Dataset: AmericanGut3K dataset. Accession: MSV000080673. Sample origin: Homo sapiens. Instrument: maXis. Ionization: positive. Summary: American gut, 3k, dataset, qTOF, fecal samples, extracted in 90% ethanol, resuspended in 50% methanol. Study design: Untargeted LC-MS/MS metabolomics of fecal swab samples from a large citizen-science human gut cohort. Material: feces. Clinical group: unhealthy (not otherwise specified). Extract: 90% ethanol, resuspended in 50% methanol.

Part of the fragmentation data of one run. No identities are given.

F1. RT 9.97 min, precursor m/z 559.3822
85.0790	4
124.0852	7
133.0891	4
161.0344	4
168.0791	4
175.0751	3
179.1434	3
203.0832	5
203.1328	6
225.0522	4
227.2046	5
254.9852	4
264.2693	31
329.2462	6
469.3078	9
515.3100	14
516.5226	4
546.5316	3
546.5701	4
556.4320	5
557.4271	6
559.3812	100

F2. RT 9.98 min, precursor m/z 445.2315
122.1216	25
149.0520	19
307.2869	13
379.0173	14
399.2342	29
399.2661	15
420.2745	19
428.1281	12
442.4778	34
443.2558	12
443.2941	100
443.3319	67

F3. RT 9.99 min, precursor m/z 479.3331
98.9818	100
123.1082	35
124.9348	29
134.9967	29
155.0096	30
167.1768	27
242.2905	28
243.1996	31
253.1525	33
255.2659	30
267.1698	19
311.1320	49
325.1197	21
347.1578	33
350.1219	17
361.2020	17
455.9491	19
459.2860	32
461.7716	37
467.6742	39
477.4260	19

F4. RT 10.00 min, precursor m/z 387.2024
138.0762	5
180.1794	6
283.1598	7
304.9752	5
341.1985	13
342.1918	5
385.2555	31
385.2961	24
387.1982	100

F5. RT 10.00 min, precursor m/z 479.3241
98.9836	23
111.1149	7
129.0820	8
167.0706	5
177.0705	7
239.1775	8
256.2717	8
267.1710	6
283.2653	6
311.1359	30
391.2688	6
393.2091	9
403.2531	5
420.2470	5
451.8780	7
461.3374	5
476.4141	8
477.1894	6
477.2723	6
477.3092	7
479.3262	100

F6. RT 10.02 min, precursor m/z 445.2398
90.9770	4
165.0872	3
203.9849	3
283.1437	3
291.9288	3
341.2148	6
353.2210	3
364.0182	6
379.0011	3
399.2361	7
400.2336	8
442.2260	3
442.3889	3
442.4327	2
443.2947	19
443.3349	19
443.4323	3
445.2402	100

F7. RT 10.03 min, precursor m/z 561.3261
124.0797	4
125.0728	4
135.1161	4
154.1450	5
178.1589	5
262.2585	3
264.2714	26
265.2662	6
282.2690	8
283.2888	3
310.3093	6
327.3420	3
347.3719	4
365.3512	3
473.2444	4
515.3252	11
546.5297	26
559.2363	4
559.3837	100
559.4619	4
559.5216	14
561.3205	90

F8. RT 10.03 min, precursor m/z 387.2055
133.0845	29
268.8511	24
270.1361	23
283.1534	21
287.7870	23
304.3044	23
341.1851	57
385.2528	100
385.2964	46
385.3595	27

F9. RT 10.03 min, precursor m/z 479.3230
85.0273	8
98.9848	29
133.0780	9
142.9480	6
155.0069	7
227.1948	11
239.1519	6
270.3082	5
282.2750	11
283.2632	5
301.1441	4
308.8945	11
311.1418	12
361.1675	5
419.2776	7
422.7627	10
435.3369	4
477.2745	15
477.4447	6
479.3229	100

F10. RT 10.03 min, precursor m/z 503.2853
298.6740	6
321.0138	4
335.1083	5
366.9754	3
411.2666	2
456.0715	3
457.2401	3
457.2808	17
459.2847	4
483.2435	3
499.2397	3
500.3053	5
501.3464	21
501.4131	2
503.2828	100

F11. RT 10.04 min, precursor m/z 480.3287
226.9523	12
235.1302	17
256.0901	20
256.2665	12
284.3238	9
311.1318	29
314.8404	16
347.0339	14
373.1819	9
415.1234	12
419.1660	9
436.3395	14
478.1982	10
478.4419	15
480.3223	100

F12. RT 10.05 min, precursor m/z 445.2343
80.9496	6
98.9832	3
216.9237	4
255.0499	6
277.2499	6
284.1411	4
341.1908	8
359.0326	4
381.1107	6
389.1697	6
399.2341	18
443.3033	14
443.3377	25
445.2407	100

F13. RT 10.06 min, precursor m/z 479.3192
91.0521	5
98.9836	15
124.9378	6
153.1530	4
176.0658	3
201.1285	3
261.1049	3
311.1395	9
392.9509	2
435.3563	6
437.0031	3
437.3706	4
447.3263	3
459.2875	4
460.2594	4
462.2628	3
476.2969	5
477.2855	4
477.3875	3
477.7744	3
479.3221	100

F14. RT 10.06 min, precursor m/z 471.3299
205.1935	5
215.0719	6
227.2004	6
278.2154	7
304.9778	5
348.2010	7
394.3193	5
408.0419	5
425.2983	5
445.2834	5
468.3704	4
468.4640	5
469.3061	5
471.3248	100

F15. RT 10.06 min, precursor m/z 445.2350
185.0953	6
305.1307	7
315.1867	3
341.1920	8
359.1884	4
400.2317	5
426.3788	3
442.2863	6
443.2098	3
443.3361	25
443.4467	3
445.2413	100

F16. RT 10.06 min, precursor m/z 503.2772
175.0653	8
206.2076	5
242.1138	5
250.0600	4
254.8863	4
294.9094	7
306.3006	5
358.0528	5
366.1524	4
399.2357	4
434.8861	4
457.2708	7
478.3397	7
483.0108	4
500.0488	3
500.4842	4
500.5164	4
500.8818	5
501.3008	6
501.3707	15
503.2808	100

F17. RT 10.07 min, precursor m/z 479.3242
80.9715	4
93.0688	5
98.9826	25
124.0869	4
124.9368	17
215.0869	5
227.1924	4
256.2737	8
267.1665	9
295.2685	6
311.1437	8
312.1312	11
341.0547	7
435.3607	3
436.3628	3
458.9802	3
459.2831	5
476.3380	4
479.3238	100

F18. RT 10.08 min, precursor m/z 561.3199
80.9443	4
113.0595	7
121.1035	6
124.0885	3
125.0743	5
169.1956	4
282.2751	6
310.3114	8
341.1960	5
415.2261	5
447.2865	4
457.2879	4
479.3156	7
505.2992	3
506.2985	4
515.3140	3
546.5159	3
558.4918	6
559.2644	3
559.3801	100
559.5125	21
561.3252	90

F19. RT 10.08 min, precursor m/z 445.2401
217.7460	5
247.1008	3
285.1247	3
297.1590	3
327.2196	3
347.1849	5
397.2447	3
397.3101	2
399.2388	6
400.2449	5
428.9329	4
442.2827	3
443.2985	26
443.3355	24
445.2384	100

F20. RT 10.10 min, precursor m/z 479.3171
85.1021	5
98.9840	9
107.0495	3
116.9771	3
119.0797	3
124.9349	4
153.1240	4
180.1064	5
196.0164	4
199.1194	3
210.1940	3
222.2311	4
267.1721	15
287.1638	3
311.1310	6
426.7387	6
465.2556	3
476.3026	4
476.3673	3
477.4040	5
477.4528	4
479.3229	100

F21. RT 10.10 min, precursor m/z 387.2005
133.0863	6
218.9191	4
319.2162	3
341.1978	24
342.2050	4
343.1923	6
371.2245	7
384.9850	3
385.1764	4
385.2529	15
387.1988	100

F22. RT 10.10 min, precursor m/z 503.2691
101.0347	32
140.0413	45
184.8852	38
209.1980	35
213.1734	54
233.1449	30
238.1511	38
341.1933	28
357.1911	34
401.2501	32
406.1487	27
437.2023	34
446.2045	24
457.2801	100
458.2676	88
460.9191	47
484.2918	35
500.4422	26
500.4984	31
501.3446	68
501.3781	77

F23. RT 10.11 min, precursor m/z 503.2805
77.0407	4
233.8110	5
269.1635	4
365.2130	3
399.2392	4
435.0193	3
435.0683	4
437.2100	5
437.3993	3
445.2454	3
457.2793	8
458.2776	6
489.3323	3
500.4164	4
501.0029	3
501.3030	14
501.3398	16
501.3798	6
501.4664	2
503.2838	100

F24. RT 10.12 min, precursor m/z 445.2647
147.0686	16
183.0951	18
231.1291	14
301.0612	14
329.1248	13
341.1973	15
399.2341	100
400.2433	49
402.9972	15
442.9840	12
443.2472	21
443.2822	41
443.3256	67
443.3612	38

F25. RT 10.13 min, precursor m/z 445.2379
135.1132	4
261.2492	3
291.7898	5
315.0792	5
327.1207	7
341.1828	4
364.9702	5
399.2377	16
400.2487	3
400.2814	4
401.2503	5
417.3656	5
425.3046	5
442.3440	5
443.3101	14
443.3365	29
443.4583	9
445.2405	100

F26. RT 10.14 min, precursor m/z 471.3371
82.9426	43
171.1381	48
192.9892	61
203.1259	46
232.8707	73
350.2223	36
409.2294	93
423.3331	30
424.3337	100
425.1725	43
425.3241	30
429.2678	32
468.2643	32
468.4456	29
468.9904	29
469.4880	30

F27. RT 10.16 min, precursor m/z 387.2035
220.0537	5
280.0806	4
283.1464	4
338.3117	3
341.1921	15
385.2026	5
385.2710	18
387.2009	100

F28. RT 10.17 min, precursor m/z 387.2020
82.9450	3
117.0902	4
163.1060	4
250.9387	2
283.1521	4
304.9808	2
325.0440	3
341.1874	17
371.2338	5
385.2551	12
385.2862	13
387.1976	100

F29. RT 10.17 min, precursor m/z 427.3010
144.9146	6
165.0909	5
189.0870	5
259.1332	4
277.0104	10
303.0991	4
425.1845	5
425.2718	7
427.3026	100

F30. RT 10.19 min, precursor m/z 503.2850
167.0621	4
244.2177	3
247.1722	3
265.1694	6
270.3145	6
312.2935	3
399.2214	5
437.2423	4
440.3412	3
457.2810	7
458.2677	4
465.7007	6
500.4656	3
501.2488	5
501.3420	17
501.4077	5
503.2842	100

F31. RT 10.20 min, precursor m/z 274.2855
88.0732	100
102.0827	68
256.2540	27

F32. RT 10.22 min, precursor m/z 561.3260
117.0899	4
124.0863	4
139.0720	3
183.0672	6
235.2030	3
258.1117	6
311.2930	3
333.1962	4
399.2464	6
437.0164	4
457.2742	4
458.2636	4
461.2708	4
495.8542	4
513.3935	4
515.3201	7
558.4861	4
559.2682	4
559.3818	100
559.4833	11
559.5213	19
561.3271	80

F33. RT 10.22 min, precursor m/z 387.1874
147.9994	23
216.9222	28
283.1552	82
341.1939	72
342.1660	18
385.0353	29
385.2229	40
385.2509	100
385.2863	28

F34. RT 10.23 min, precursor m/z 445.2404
175.0727	3
341.1976	3
342.1881	5
353.1141	4
399.2406	9
400.2339	7
404.9761	3
424.9736	3
429.0838	6
429.1859	4
442.3164	3
442.4159	6
443.1708	6
443.2952	24
443.3359	31
445.2424	100

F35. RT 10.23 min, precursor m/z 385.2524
158.9553	14
267.1447	18
284.1608	12
337.2233	14
338.3412	13
341.1900	12
369.1767	19
382.2346	18
383.1613	14
383.2740	100
383.3662	14
383.4383	12
385.2562	68

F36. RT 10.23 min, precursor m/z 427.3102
175.1332	100
176.1335	100
233.1519	50
343.1578	100
351.0016	56
357.1453	69
360.9460	78
363.0021	75
407.2570	59
425.2116	53
425.4925	53

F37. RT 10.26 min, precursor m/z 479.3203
98.9834	45
137.0168	8
208.1207	15
240.2693	6
246.9417	9
304.9811	7
385.2877	8
420.2463	7
435.3480	9
435.3746	10
476.5045	6
476.9596	7
476.9878	6
477.2905	6
477.5030	5
479.3248	100

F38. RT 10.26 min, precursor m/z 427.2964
119.0863	7
165.0921	8
167.0735	7
225.0450	6
247.2433	9
271.1395	5
295.0778	7
323.7753	13
379.6751	10
385.0086	11
411.3022	6
412.3609	6
415.7634	6
425.3221	9
425.4081	8
427.3017	100

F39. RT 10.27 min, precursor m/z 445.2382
149.0247	7
210.9700	4
221.1147	6
261.0769	4
267.1206	4
311.2226	5
327.1899	5
341.1967	13
353.2300	5
361.0064	4
401.2123	4
401.2569	5
418.9724	3
443.2909	18
443.3336	20
445.2371	100

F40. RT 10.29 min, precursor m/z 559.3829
87.0430	6
107.0822	4
132.1001	4
156.0998	6
219.0226	4
277.2632	4
283.2662	4
313.1702	6
316.8526	5
328.0359	5
367.1176	6
399.2371	9
457.1750	4
478.3201	6
515.3074	8
516.3357	5
517.8760	5
531.3779	5
556.3356	5
556.3752	4
557.3698	13
559.3755	100

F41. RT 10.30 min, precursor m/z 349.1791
184.0687	8
347.1685	12
349.1819	100

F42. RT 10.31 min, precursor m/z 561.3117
118.0836	5
140.0409	4
145.1206	9
219.1174	5
226.9538	6
272.1978	7
282.2754	5
291.2466	4
310.3161	10
350.9828	5
455.8076	4
473.2566	4
481.1654	5
485.4463	5
515.3198	16
515.8599	6
516.9896	6
522.9408	5
527.3546	4
556.3834	6
559.3813	100
559.5151	29

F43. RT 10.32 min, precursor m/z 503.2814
104.1089	10
197.0611	11
216.9029	9
270.1786	11
365.9799	6
399.2332	12
415.2213	6
420.9856	9
437.1884	10
438.1887	5
439.2209	7
444.2880	8
457.2712	26
458.2774	12
501.1772	9
501.3401	24
501.3820	8
503.2832	100

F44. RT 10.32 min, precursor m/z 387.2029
213.1086	4
255.1296	10
280.9239	4
283.1490	5
317.2076	5
341.1561	6
341.1985	6
385.2529	34
385.2873	22
387.1975	100

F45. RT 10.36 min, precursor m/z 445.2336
241.0592	19
299.1411	19
341.1992	36
343.2018	23
377.0103	20
399.2394	96
400.2325	58
401.2290	18
432.0773	24
442.3326	22
442.3735	15
443.0478	25
443.3005	100
443.3494	67
443.4274	32

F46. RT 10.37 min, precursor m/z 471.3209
79.0538	6
87.0418	4
111.1158	6
131.0557	8
243.0728	4
244.0928	7
276.2702	5
303.2201	4
432.9721	5
433.0293	9
468.2688	6
469.1862	6
469.2974	11
469.7026	5
471.3280	100

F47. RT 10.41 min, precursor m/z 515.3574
157.1190	4
205.1011	6
257.2675	4
261.2589	5
283.0491	7
404.9916	4
430.9793	3
485.3105	3
512.3779	4
512.4278	4
512.4722	6
512.5169	8
513.2227	6
513.3302	3
513.4009	5
513.7006	7
515.3533	100

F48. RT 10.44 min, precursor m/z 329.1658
85.1024	100
158.9661	74
207.1242	91
283.1764	63
284.2859	43
293.0924	37
313.1781	31
313.9553	33
327.2065	65
327.3754	61

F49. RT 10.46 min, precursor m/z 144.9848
121.9654	100
122.9693	7
131.9596	25
144.9825	34

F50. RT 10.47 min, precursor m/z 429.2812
187.1103	4
189.1400	6
193.0878	4
277.1389	4
367.1673	5
427.3024	100
427.3564	4
429.2808	31

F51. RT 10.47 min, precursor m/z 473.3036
121.0878	8
315.2244	6
363.8099	4
405.2263	8
431.1933	4
471.1962	5
471.3298	100
471.3792	5

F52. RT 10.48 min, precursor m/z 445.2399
119.0869	8
176.0715	4
191.1143	5
208.0052	17
399.0948	6
399.1684	4
399.2334	18
404.9837	4
414.3497	5
428.1991	4
443.2947	32
443.3394	27
443.3762	8
445.2419	100

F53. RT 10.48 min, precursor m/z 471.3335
161.0965	4
179.0416	5
311.2901	4
327.1779	3
407.1367	5
423.3216	5
447.6877	6
468.2659	4
471.3297	100

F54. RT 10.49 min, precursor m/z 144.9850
103.9546	5
121.9643	100
122.9668	4
123.9686	9
131.9615	33
144.9817	51

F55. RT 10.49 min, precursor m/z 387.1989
215.1594	3
283.1635	4
318.9819	2
323.9272	2
341.1930	7
371.2260	4
385.2517	25
385.2927	14
387.2011	100

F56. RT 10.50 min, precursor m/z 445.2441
123.0878	24
240.1676	18
317.1925	12
399.2305	78
400.2512	15
429.2466	14
443.2963	100
443.3450	47
